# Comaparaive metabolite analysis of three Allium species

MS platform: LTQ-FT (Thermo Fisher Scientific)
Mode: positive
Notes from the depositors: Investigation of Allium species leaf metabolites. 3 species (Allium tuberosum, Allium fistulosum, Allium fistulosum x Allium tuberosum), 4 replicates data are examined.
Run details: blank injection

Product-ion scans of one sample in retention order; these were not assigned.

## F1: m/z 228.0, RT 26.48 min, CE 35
productMz <- c(187.0, 212.1, 211.1, 210.2, 209.2, 218.9, 165.2, 172.2, 116.1, 207.3, 191.1, 193.3, 166.1, 133.2, 181.2)
I <- c(10000, 2070, 1461, 784, 493, 476, 331, 303, 285, 277, 275, 252, 219, 210, 200)

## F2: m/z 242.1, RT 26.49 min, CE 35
productMz <- c(201.0, 204.1, 234.1, 224.1, 138.4, 196.2, 204.9, 234.7, 232.8, 223.3, 93.0, 214.0, 140.4, 88.3, 221.8, 226.4, 191.2, 225.2, 177.2, 240.2, 219.1, 118.1)
I <- c(10000, 7979, 6851, 6348, 6284, 5649, 5107, 4990, 4282, 3582, 3523, 3477, 3193, 3179, 3025, 2693, 2334, 1836, 1835, 1826, 1714, 1710)

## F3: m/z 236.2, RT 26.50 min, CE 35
productMz <- c(166.1, 86.1, 87.2, 151.1)
I <- c(10000, 8779, 4663, 876)

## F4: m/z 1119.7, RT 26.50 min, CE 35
productMz <- c(973.8, 645.9, 485.2, 625.2)
I <- c(10000, 4841, 4590, 3140)

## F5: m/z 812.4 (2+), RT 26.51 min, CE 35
productMz <- c(737.2, 681.1, 738.0, 789.1, 680.2, 1166.6, 1165.5, 723.6, 667.0, 1223.5, 802.8, 794.3, 666.2, 1164.6, 1066.6, 795.0, 1067.5, 790.0, 1167.5, 682.0, 1224.7, 728.2)
I <- c(10000, 4358, 4248, 2294, 2068, 1720, 1221, 1191, 1163, 811, 745, 710, 589, 551, 512, 509, 507, 493, 440, 431, 321, 309)

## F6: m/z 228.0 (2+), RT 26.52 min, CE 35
productMz <- c(187.0, 211.2, 212.1, 210.0, 207.0, 209.2, 193.2, 218.7, 200.1, 215.5, 199.4, 88.1, 165.2, 213.0, 191.3, 216.5)
I <- c(10000, 2383, 2047, 1536, 864, 688, 378, 349, 321, 311, 304, 292, 264, 240, 228, 209)

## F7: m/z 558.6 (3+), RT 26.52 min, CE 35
productMz <- c(471.7, 462.4, 547.0, 465.7, 503.3, 456.6, 707.0, 509.5, 546.1, 497.9, 543.8, 497.0, 583.4, 680.4, 763.6, 504.1, 537.9, 537.0, 434.1, 515.3)
I <- c(10000, 8525, 2244, 1359, 1327, 1056, 674, 642, 524, 403, 398, 385, 368, 338, 333, 264, 248, 239, 224, 208)

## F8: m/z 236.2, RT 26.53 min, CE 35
productMz <- c(166.1, 86.1, 87.1, 151.1, 221.2)
I <- c(10000, 8882, 4622, 707, 385)

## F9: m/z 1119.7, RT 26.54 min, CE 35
productMz <- c(750.6, 965.4, 828.8, 1058.4)
I <- c(10000, 9316, 6191, 4717)

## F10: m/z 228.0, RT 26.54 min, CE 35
productMz <- c(186.9, 212.1, 210.1, 211.0, 209.1, 116.4, 207.1, 88.3, 133.0, 213.0, 186.3, 102.2, 219.0, 214.1, 183.9, 193.3, 166.0, 142.1, 218.4, 121.2, 198.1, 165.1)
I <- c(10000, 2512, 2100, 1626, 1321, 667, 627, 553, 503, 489, 369, 361, 300, 296, 286, 284, 271, 266, 255, 251, 237, 232)

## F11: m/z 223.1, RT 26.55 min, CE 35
productMz <- c(207.1, 209.0)
I <- c(10000, 759)

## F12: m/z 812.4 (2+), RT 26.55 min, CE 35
productMz <- c(737.4, 680.4, 736.7, 738.1, 681.0, 788.9, 1166.5, 666.8, 681.6, 789.5, 1165.5, 723.6, 794.2, 723.0, 1223.7, 803.0, 1067.5, 728.7, 1164.5, 1222.8, 1167.5, 995.4)
I <- c(10000, 3152, 3132, 3003, 2910, 1808, 1619, 1458, 1353, 1151, 1105, 1099, 1016, 962, 731, 674, 597, 542, 538, 514, 495, 408)

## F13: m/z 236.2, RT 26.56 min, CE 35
productMz <- c(166.1, 86.1, 87.2, 151.1, 221.1)
I <- c(10000, 8130, 4238, 923, 411)

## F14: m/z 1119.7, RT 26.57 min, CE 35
productMz <- c(618.3, 891.0, 649.5, 789.8, 860.6, 987.8)
I <- c(10000, 6802, 3572, 2406, 2222, 1309)

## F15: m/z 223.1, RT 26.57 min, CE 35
productMz <- c(207.0, 209.0)
I <- c(10000, 764)

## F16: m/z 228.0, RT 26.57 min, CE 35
productMz <- c(186.9, 212.1, 211.1, 207.2, 210.2, 209.3, 200.1, 102.2)
I <- c(10000, 2139, 947, 929, 593, 342, 265, 218)

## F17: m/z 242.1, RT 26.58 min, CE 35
productMz <- c(201.0, 203.9, 206.3, 224.2, 199.0, 234.1, 166.2, 242.1, 186.7, 207.1, 120.3, 221.5, 174.3, 218.9, 223.0, 128.2, 225.2, 88.1, 205.4, 168.1, 157.2, 196.4)
I <- c(10000, 8052, 7524, 7261, 4480, 3591, 3511, 3335, 2316, 2314, 1993, 1887, 1871, 1870, 1807, 1783, 1782, 1752, 1301, 1232, 1164, 992)

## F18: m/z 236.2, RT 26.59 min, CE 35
productMz <- c(166.1, 86.2, 87.1, 151.1, 221.2)
I <- c(10000, 9653, 5054, 693, 341)

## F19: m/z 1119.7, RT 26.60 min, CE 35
productMz <- c(1004.5, 973.2, 1118.0, 1075.5, 959.7)
I <- c(10000, 6909, 6426, 4436, 3289)

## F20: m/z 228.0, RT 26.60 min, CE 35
productMz <- c(186.9, 211.1, 212.2, 210.2, 209.3, 207.1, 165.2, 200.2, 213.1, 102.1, 184.0, 218.9, 204.7, 182.2, 191.1, 193.0, 112.9, 134.2, 133.1)
I <- c(10000, 3113, 2494, 1978, 1453, 1152, 825, 518, 434, 393, 345, 328, 294, 291, 268, 259, 248, 213, 204)

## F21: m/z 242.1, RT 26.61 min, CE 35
productMz <- c(201.1, 224.2, 223.6, 198.1, 204.0, 206.1, 214.2, 191.9, 220.9, 95.1, 212.0, 166.2, 179.1, 199.2, 197.2, 232.8, 123.2, 189.1, 109.1, 184.3, 168.0, 196.4)
I <- c(10000, 5073, 4524, 3879, 3689, 3218, 2507, 2294, 1903, 1879, 1829, 1508, 1484, 1405, 1378, 1351, 1327, 1243, 1241, 1065, 1061, 1036)

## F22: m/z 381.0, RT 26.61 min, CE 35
productMz <- c(312.9, 311.9, 339.9)
I <- c(10000, 3545, 256)

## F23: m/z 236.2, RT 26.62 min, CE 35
productMz <- c(166.1, 86.1, 87.1, 151.1, 221.1)
I <- c(10000, 7764, 4333, 769, 339)

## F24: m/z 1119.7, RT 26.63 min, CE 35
productMz <- c(1097.1, 1101.6, 837.4, 1054.3, 778.4, 1102.4, 370.9, 1104.6, 789.0)
I <- c(10000, 7754, 6704, 5664, 2539, 2236, 2010, 1864, 1351)

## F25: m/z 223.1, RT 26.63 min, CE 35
productMz <- c(207.1, 209.0)
I <- c(10000, 823)

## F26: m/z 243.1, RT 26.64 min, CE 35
productMz <- c(228.1, 235.1, 214.7, 225.1, 213.2, 201.1, 242.7, 202.1, 222.0, 233.9, 224.2, 229.3, 200.0, 186.6, 231.0, 241.1, 144.4, 139.2, 97.3, 168.0, 211.3, 206.2)
I <- c(10000, 6382, 4946, 4875, 4351, 4036, 3025, 2546, 2479, 2128, 2039, 1909, 1851, 1708, 1708, 1626, 1221, 1201, 1064, 1038, 978, 897)

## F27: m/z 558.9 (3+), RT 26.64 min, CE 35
productMz <- c(471.7, 462.5, 547.1, 503.5, 466.0, 456.3, 461.8, 546.4, 583.3, 543.9, 509.8, 498.1, 537.5, 706.7, 509.1, 497.0, 465.3, 707.4, 457.2, 680.3, 693.0, 488.9)
I <- c(10000, 6333, 1790, 1573, 870, 844, 760, 674, 453, 452, 452, 445, 443, 402, 392, 324, 292, 285, 284, 283, 250, 225)

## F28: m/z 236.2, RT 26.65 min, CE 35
productMz <- c(166.1, 86.1, 87.2, 151.1, 221.3)
I <- c(10000, 7266, 3762, 811, 261)

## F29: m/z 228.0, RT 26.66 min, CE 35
productMz <- c(187.0, 211.1, 212.1, 210.1, 207.2, 209.1, 116.2, 218.6, 186.4, 200.1, 165.2, 88.1, 215.9, 133.2, 181.9, 144.1, 86.2, 191.2, 183.0, 213.2, 85.5, 149.2)
I <- c(10000, 8442, 4866, 3699, 2771, 2715, 1389, 1223, 1197, 1129, 974, 948, 924, 870, 831, 781, 675, 666, 661, 656, 600, 539)

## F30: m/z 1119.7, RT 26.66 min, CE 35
productMz <- c(523.3, 647.6, 1101.7, 1089.5, 935.3, 1043.2, 554.2)
I <- c(10000, 9155, 7026, 6255, 5356, 4448, 3286)

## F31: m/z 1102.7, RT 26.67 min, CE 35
productMz <- c(666.3, 665.3, 1084.5, 1044.6, 647.3, 648.4, 485.3, 486.3, 892.5, 339.3, 971.6, 607.3, 608.3, 989.4, 893.3, 487.3, 746.3, 747.2, 504.2, 1043.7, 505.4, 633.4)
I <- c(10000, 8823, 4553, 2500, 2408, 2007, 1685, 1644, 1198, 996, 937, 913, 909, 853, 796, 728, 629, 629, 613, 494, 483, 428)

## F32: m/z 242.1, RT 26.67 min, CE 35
productMz <- c(223.3, 201.1, 224.3, 172.4, 199.1, 185.3, 232.7, 198.1, 206.1, 181.0, 200.4, 221.3, 233.7, 237.9, 157.0, 186.3, 222.0, 214.0, 193.4, 176.2, 213.4, 215.9)
I <- c(10000, 7344, 6289, 3525, 3442, 3235, 2681, 2578, 2244, 2191, 2117, 2064, 2034, 1749, 1642, 1483, 1299, 1268, 1188, 1136, 1085, 1030)

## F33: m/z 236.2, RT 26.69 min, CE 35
productMz <- c(166.0, 86.1, 87.2, 151.1, 221.1)
I <- c(10000, 8057, 4382, 764, 293)

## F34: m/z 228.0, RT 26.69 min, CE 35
productMz <- c(187.0, 211.0, 212.1, 209.1, 210.1, 102.1, 192.1, 200.0, 133.1, 207.1, 218.7, 165.1, 88.1, 128.1, 195.2, 121.2, 97.2, 185.3, 199.2, 213.0, 116.1, 184.1)
I <- c(10000, 7207, 4011, 3918, 3835, 1443, 1075, 1027, 898, 831, 814, 726, 714, 702, 668, 622, 609, 572, 569, 546, 501, 460)

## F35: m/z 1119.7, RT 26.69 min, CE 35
productMz <- c(980.2, 974.2, 892.9, 692.4)
I <- c(10000, 7534, 4062, 3115)

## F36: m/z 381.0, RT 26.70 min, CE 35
productMz <- c(313.0, 312.0, 340.1)
I <- c(10000, 3518, 241)

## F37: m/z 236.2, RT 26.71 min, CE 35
productMz <- c(166.1, 86.1, 87.2, 151.2, 221.1)
I <- c(10000, 8906, 5005, 709, 409)

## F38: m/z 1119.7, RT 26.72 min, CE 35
productMz <- c(1103.8, 499.2, 669.4, 664.6, 1100.9, 751.1, 926.1)
I <- c(10000, 6245, 5190, 3118, 2412, 1805, 1149)

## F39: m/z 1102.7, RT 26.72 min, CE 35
productMz <- c(666.4, 665.3, 1084.6, 648.4, 647.3, 485.3, 486.3, 1044.6, 892.4, 971.4, 608.4, 607.4, 504.2, 487.2, 1083.6, 391.0, 339.2, 1043.6, 893.5, 372.3, 891.5, 514.3)
I <- c(10000, 8110, 4907, 2474, 2131, 2122, 1958, 1870, 1196, 933, 904, 873, 818, 638, 581, 537, 535, 498, 442, 432, 401, 397)

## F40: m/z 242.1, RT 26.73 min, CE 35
productMz <- c(224.2, 201.1, 204.1, 213.2, 218.8, 219.8, 157.3, 214.2, 169.7, 223.1, 185.1, 158.4, 209.2, 109.3, 222.1, 121.2, 200.2, 106.1, 122.1, 182.1, 192.3, 205.9)
I <- c(10000, 9414, 4543, 2815, 2395, 1765, 1631, 1611, 1147, 1094, 898, 818, 800, 719, 717, 680, 637, 627, 598, 561, 559, 558)

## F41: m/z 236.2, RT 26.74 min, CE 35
productMz <- c(166.1, 86.1, 87.1, 151.1, 221.2)
I <- c(10000, 8423, 4211, 775, 309)

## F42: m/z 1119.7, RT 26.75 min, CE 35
productMz <- c(1110.4, 1040.9, 1029.7, 778.8, 851.6)
I <- c(10000, 7705, 4924, 2283, 2283)

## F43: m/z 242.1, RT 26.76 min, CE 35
productMz <- c(201.0, 224.0, 204.1, 221.2, 200.1, 206.3, 219.3, 222.9, 199.3, 168.1, 212.2, 214.1, 148.7, 167.0, 220.2, 234.0, 211.1, 102.2, 197.9, 116.1, 133.2, 153.2)
I <- c(10000, 9858, 7417, 5649, 5356, 4631, 4060, 3992, 3086, 2861, 2242, 2156, 2064, 2012, 1997, 1893, 1852, 1825, 1791, 1711, 1487, 1267)

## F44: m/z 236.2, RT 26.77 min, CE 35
productMz <- c(166.1, 86.1, 87.1, 151.1, 221.1)
I <- c(10000, 9292, 5356, 856, 396)

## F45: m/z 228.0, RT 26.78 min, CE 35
productMz <- c(211.0, 210.3, 187.1, 209.1, 212.1, 191.2, 165.1, 186.4, 173.2, 200.1, 88.0, 218.5, 207.1, 102.2, 143.3, 213.0, 192.2, 219.8, 205.4, 197.5, 158.3, 95.3)
I <- c(10000, 3818, 3704, 3572, 2125, 1444, 1112, 1062, 979, 945, 939, 916, 884, 745, 686, 652, 637, 570, 562, 492, 463, 444)

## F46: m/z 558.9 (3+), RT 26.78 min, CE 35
productMz <- c(471.8, 462.5, 546.7, 466.0, 471.1, 503.9, 456.4, 547.4, 707.2, 537.6, 503.0, 509.3, 543.9, 498.1, 583.5, 497.0, 533.3, 692.7, 698.4, 463.4, 457.2, 423.1)
I <- c(10000, 8369, 2390, 1095, 1023, 1002, 987, 848, 727, 710, 689, 665, 654, 391, 363, 329, 327, 295, 253, 247, 236, 221)

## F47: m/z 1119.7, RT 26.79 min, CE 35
productMz <- c(973.7, 1042.4, 741.5, 1093.5, 825.1)
I <- c(10000, 6538, 6191, 3422, 2642)

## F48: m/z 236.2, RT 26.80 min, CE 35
productMz <- c(166.2, 86.1, 87.1, 151.0, 221.2)
I <- c(10000, 9233, 4863, 1014, 535)

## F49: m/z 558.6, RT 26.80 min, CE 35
productMz <- c(471.7, 462.4, 547.2, 465.8, 546.5, 456.4, 503.8, 509.4, 503.1, 498.0, 538.0, 544.0, 497.1, 537.3, 457.1, 528.8)
I <- c(10000, 7520, 1741, 1582, 1110, 1042, 1024, 848, 760, 446, 400, 353, 314, 275, 255, 204)

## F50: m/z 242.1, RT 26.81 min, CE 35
productMz <- c(224.2, 201.1, 213.9, 223.2, 130.4, 205.9, 230.1, 204.0, 222.3, 157.1, 236.4, 196.2, 221.1, 160.3, 186.2, 232.5, 195.5, 166.1, 141.0, 175.0, 107.2, 199.0)
I <- c(10000, 9570, 6748, 5845, 4407, 4373, 3860, 3838, 3069, 2754, 2634, 2286, 2253, 2217, 2167, 1863, 1787, 1670, 1635, 1597, 1506, 1440)

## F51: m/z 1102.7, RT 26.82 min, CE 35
productMz <- c(666.3, 665.3, 1084.6, 648.3, 1044.6, 647.4, 485.3, 486.2, 892.7, 608.4, 893.5, 339.2, 504.3, 989.5, 891.9, 505.3, 607.4, 747.3, 1043.7, 487.3, 392.1, 537.2)
I <- c(10000, 7705, 4634, 2771, 1985, 1973, 1858, 1732, 1620, 1268, 1234, 883, 668, 628, 560, 503, 481, 461, 424, 386, 374, 345)

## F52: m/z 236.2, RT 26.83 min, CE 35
productMz <- c(166.1, 86.1, 87.1, 151.1, 221.1)
I <- c(10000, 7896, 4648, 760, 264)

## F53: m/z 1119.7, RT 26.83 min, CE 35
productMz <- c(1107.3, 987.9, 1074.0)
I <- c(10000, 5962, 3792)

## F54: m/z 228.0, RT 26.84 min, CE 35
productMz <- c(187.0, 212.1, 211.1, 209.1, 210.1, 207.2, 102.1, 195.2, 165.0, 213.1, 88.2, 218.5, 185.0, 191.2, 199.1, 149.2, 184.1, 193.3, 109.2, 133.1, 127.0, 130.0)
I <- c(10000, 5420, 4680, 2178, 1881, 1191, 896, 771, 753, 745, 684, 588, 532, 519, 481, 425, 425, 406, 390, 383, 358, 352)

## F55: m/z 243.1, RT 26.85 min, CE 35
productMz <- c(225.2, 234.5, 215.2, 201.2, 197.4, 201.9, 102.2, 224.5, 116.1, 235.6, 172.2, 199.0, 229.9, 207.0, 221.8, 231.3, 223.1, 219.1, 210.0, 212.3, 210.9, 151.1)
I <- c(10000, 3711, 3276, 3101, 2791, 2341, 2078, 1760, 1676, 1656, 1459, 1398, 1331, 1228, 1199, 1158, 1024, 1003, 775, 756, 691, 688)

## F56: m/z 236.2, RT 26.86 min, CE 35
productMz <- c(166.1, 86.1, 87.2, 151.1, 221.2)
I <- c(10000, 9580, 5630, 1045, 395)

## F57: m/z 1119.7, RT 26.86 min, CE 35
productMz <- c(389.3, 1072.2, 590.4)
I <- c(10000, 4771, 3987)

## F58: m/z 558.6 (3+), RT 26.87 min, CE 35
productMz <- c(471.8, 462.6, 546.8, 503.4, 462.0, 456.6, 466.0, 509.5, 547.5, 471.1, 707.0, 465.3, 544.1, 583.5, 498.0, 538.0, 497.0, 541.2, 515.3, 528.8, 698.1, 537.0)
I <- c(10000, 7559, 2074, 1981, 1746, 1646, 997, 997, 937, 930, 812, 743, 534, 444, 374, 352, 311, 289, 271, 242, 233, 228)

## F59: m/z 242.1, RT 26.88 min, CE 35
productMz <- c(220.3, 232.9, 230.0, 201.0, 218.9, 223.9, 198.2, 215.5, 201.9, 224.6, 102.1, 214.1, 221.7, 210.2, 206.0, 109.1, 178.1, 95.3, 186.2, 195.1, 121.2, 105.0)
I <- c(10000, 9819, 7822, 6821, 6348, 6343, 4980, 4766, 4626, 4238, 4128, 3831, 3489, 3406, 3171, 2959, 2903, 2852, 2561, 2529, 2344, 2141)

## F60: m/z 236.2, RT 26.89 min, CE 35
productMz <- c(166.2, 86.1, 87.2, 151.1, 221.0)
I <- c(10000, 8252, 4565, 727, 349)

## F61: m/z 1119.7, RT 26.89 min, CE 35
productMz <- c(1106.9, 791.4, 1023.5, 1102.7, 946.5, 1101.2, 935.7, 483.4, 881.1)
I <- c(10000, 7002, 6016, 5522, 4458, 4355, 2173, 1893, 1396)

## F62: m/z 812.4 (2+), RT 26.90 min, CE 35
productMz <- c(737.5, 680.6, 736.7, 789.0, 1166.6, 681.5, 667.1, 723.7, 1165.6, 1067.5, 1223.6, 666.2, 738.6, 794.6, 1164.6, 722.8, 793.9, 1066.4, 1167.5, 790.0, 803.0, 802.4)
I <- c(10000, 5674, 3452, 2137, 1530, 1444, 1344, 1157, 814, 709, 698, 606, 586, 538, 517, 502, 471, 448, 404, 383, 371, 350)

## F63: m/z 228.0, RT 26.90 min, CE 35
productMz <- c(186.9, 212.0, 211.1, 210.2, 209.1, 207.2, 193.2, 218.9, 165.3, 121.2, 102.2, 200.1, 172.0, 109.1, 171.2, 116.1, 88.1)
I <- c(10000, 2510, 1633, 1390, 1125, 1017, 658, 609, 430, 290, 248, 248, 242, 228, 227, 206, 202)
